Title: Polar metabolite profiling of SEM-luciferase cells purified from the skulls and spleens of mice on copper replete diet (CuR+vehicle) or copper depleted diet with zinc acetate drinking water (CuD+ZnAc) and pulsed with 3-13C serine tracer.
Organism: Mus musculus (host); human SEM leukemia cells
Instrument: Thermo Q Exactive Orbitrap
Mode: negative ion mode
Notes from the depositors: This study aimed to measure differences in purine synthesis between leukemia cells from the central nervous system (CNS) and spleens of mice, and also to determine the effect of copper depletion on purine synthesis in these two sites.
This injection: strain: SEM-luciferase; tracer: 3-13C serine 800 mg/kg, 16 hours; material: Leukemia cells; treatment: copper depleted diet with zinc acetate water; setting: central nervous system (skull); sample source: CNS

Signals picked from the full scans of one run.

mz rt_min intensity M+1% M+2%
171.988 11.68 1.7e5 - -
334.999 11.68 1.5e5 - -
288.988 11.70 4.1e5 - -
275.018 11.70 3.8e5 - -
115.077 11.70 2.3e5 - -
375.039 11.72 1.3e6 13 -
372.972 11.72 1.3e6 18 -
141.005 11.72 3.5e5 - -
191.091 11.72 3.4e5 - -
310.957 11.72 3.3e5 - -
127.990 11.72 2.9e5 - -
461.904 11.72 2.9e5 - -
153.986 11.72 2.5e5 - -
155.012 11.72 2.2e5 - -
164.036 11.72 2.0e5 - -
135.971 11.72 1.8e5 - -
149.046 11.72 1.8e5 - -
231.000 11.74 3.5e6 14 -
463.987 11.74 1.1e6 - -
374.042 11.74 3.3e5 - -
363.055 11.74 2.5e5 - -
124.022 11.74 2.0e5 - -
164.072 11.74 1.6e5 - -
334.051 11.76 5.7e5 32 -
359.955 11.76 4.6e5 - -
273.011 11.76 2.1e5 - -
154.981 11.76 2.0e5 - -
87.009 11.78 1.9e6 - -
269.950 11.78 8.4e5 - -
696.962 11.78 8.2e5 - -
602.901 11.78 7.0e5 27 -
180.522 11.78 6.1e5 - -
265.467 11.78 5.8e5 - -
300.037 11.78 2.7e5 - -
461.926 11.78 2.6e5 - -
167.992 11.78 2.5e5 - -
337.042 11.78 2.4e5 - -
255.995 11.78 2.4e5 - -
116.035 11.78 2.2e5 - -
473.976 11.78 2.1e5 - -
125.009 11.78 1.6e5 - -
252.960 11.80 2.4e6 17 -
273.465 11.80 2.2e6 33 -
126.989 11.80 1.9e6 - -
362.052 11.80 1.6e6 - -
258.975 11.80 9.8e5 39 -
518.958 11.80 9.3e5 24 -
169.000 11.80 8.0e5 - -
473.475 11.80 8.0e5 - -
323.029 11.80 8.0e5 - -
496.989 11.80 7.1e5 - -
405.017 11.80 6.9e5 - -
547.937 11.80 6.7e5 - -
562.986 11.80 6.4e5 - -
252.982 11.80 5.0e5 - -
464.990 11.80 4.4e5 - -
393.906 11.80 4.1e5 - -
220.505 11.80 4.1e5 - -
299.956 11.80 3.6e5 - -
74.994 11.80 3.6e5 - -
424.965 11.80 3.4e5 - -
114.996 11.80 3.3e5 - -
230.459 11.80 2.5e5 - -
206.946 11.80 2.4e5 - -
143.108 11.80 2.3e5 - -
544.911 11.80 2.3e5 - -
136.004 11.80 1.9e5 - -
318.047 11.80 1.9e5 - -
78.959 11.81 1.7e6 - -
493.947 11.81 1.5e6 39 -
293.998 11.81 1.3e6 - -
358.961 11.81 1.0e6 40 -
505.433 11.81 6.5e5 50 -
371.976 11.81 4.4e5 - -
281.973 11.81 3.9e5 - -
260.967 11.81 3.7e5 - -
310.968 11.81 2.2e5 - -
168.030 11.81 1.7e5 - -
526.914 11.83 1.3e6 22 -
522.942 11.83 6.9e5 - -
232.998 11.83 5.0e5 - -
564.954 11.83 4.5e5 - -
507.934 11.83 4.2e5 - -
540.908 11.83 3.5e5 - -
550.936 11.83 3.2e5 - -
442.976 11.83 2.8e5 - -
406.994 11.83 2.6e5 - -
392.904 11.85 2.5e6 - -
211.002 11.85 6.8e5 - -
274.965 11.85 4.0e5 - -
394.902 11.85 3.4e5 - -
351.460 11.85 3.1e5 - -
101.036 11.85 2.3e5 - -
290.968 11.87 2.7e6 - -
181.014 11.87 1.5e6 - -
197.999 11.87 8.9e5 - -
283.069 11.87 3.5e5 - -
144.980 11.87 3.0e5 - -
340.994 11.87 2.3e5 - -
321.047 11.89 6.2e5 - -
490.893 11.89 4.6e5 - -
421.961 11.89 4.0e5 - -
436.957 11.89 3.0e5 - -
153.990 11.91 1.9e6 - -
421.063 11.91 9.6e5 - -
259.023 11.91 9.4e5 - -
207.015 11.91 7.0e5 - -
453.090 11.91 6.4e5 - -
277.057 11.91 5.3e5 - -
476.896 11.91 4.5e5 - -
168.991 11.93 1.5e6 - -
359.027 11.93 1.2e6 - -
161.036 11.93 5.7e5 - -
411.984 11.93 3.7e5 - -
185.969 11.93 3.0e5 - -
126.986 11.95 1.2e6 - -
703.928 11.95 6.6e5 - -
109.995 11.95 4.6e5 - -
91.717 11.95 4.0e5 - -
154.997 11.97 2.8e6 - -
153.992 11.97 2.3e6 - -
98.490 11.97 2.1e6 - -
154.006 11.97 1.2e6 - -
474.898 11.97 1.0e6 - -
236.998 11.97 7.9e5 - -
106.992 11.97 7.4e5 - -
344.978 11.97 6.2e5 - -
213.977 11.97 4.7e5 - -
91.022 11.97 2.7e5 - -
339.993 11.99 9.6e5 - -
360.972 11.99 6.0e5 - -
333.020 11.99 3.3e5 - -
604.072 12.01 2.9e6 26 -
124.994 12.01 1.8e6 - -
301.532 12.01 8.7e5 - -
124.998 12.01 7.8e5 - -
205.036 12.01 5.3e5 - -
95.014 12.01 5.1e5 - -
111.986 12.01 4.5e5 - -
214.981 12.01 3.7e5 - -
108.004 12.03 3.6e6 6 -
135.986 12.03 3.2e6 - -
107.991 12.03 3.1e6 - -
125.007 12.03 2.9e6 - -
154.994 12.03 1.3e6 - -
247.010 12.03 1.0e6 - -
164.018 12.03 8.5e5 - -
82.996 12.03 7.9e5 - -
185.009 12.03 3.1e5 - -
235.943 12.03 2.9e5 - -
98.490 12.05 2.6e6 - -
155.976 12.05 7.3e5 - -
154.985 12.05 7.1e5 - -
124.987 12.05 5.7e5 - -
340.994 12.05 2.9e5 - -
198.061 12.07 2.1e6 - -
197.999 12.07 1.5e6 - -
197.968 12.07 1.0e6 - -
107.996 12.07 9.6e5 - -
154.048 12.07 8.6e5 - -
123.994 12.07 7.5e5 - -
153.986 12.07 7.1e5 - -
366.971 12.07 3.4e5 - -
219.969 12.08 2.1e6 - -
460.901 12.08 1.6e6 - -
197.914 12.08 1.4e6 - -
156.996 12.08 1.4e6 - -
154.008 12.08 8.7e5 - -
418.964 12.08 7.9e5 - -
153.947 12.08 7.1e5 - -
167.989 12.08 7.0e5 - -
154.981 12.08 4.6e5 - -
118.051 12.08 4.5e5 - -
198.014 12.08 4.3e5 - -
105.022 12.08 4.1e5 - -
138.990 12.08 3.0e5 - -
335.063 12.08 2.9e5 - -
156.001 12.10 1.5e6 - -
98.991 12.10 5.4e5 - -
96.004 12.10 4.8e5 - -
155.989 12.10 4.0e5 - -
80.965 12.12 1.7e6 - -
198.063 12.12 1.3e6 - -
154.050 12.12 7.0e5 - -
123.995 12.12 6.1e5 - -
274.473 12.12 4.2e5 - -
80.012 12.12 3.0e5 - -
546.952 12.12 2.5e5 - -
226.018 12.14 1.1e6 - -
212.003 12.14 5.8e5 - -
525.929 12.14 5.3e5 - -
269.458 12.14 5.0e5 - -
137.998 12.14 4.9e5 - -
369.000 12.14 4.4e5 - -
281.481 12.14 4.1e5 - -
423.982 12.14 3.5e5 - -
427.055 12.14 3.2e5 - -
461.904 12.14 3.1e5 - -
153.981 12.14 3.0e5 - -
98.956 12.14 2.7e5 - -
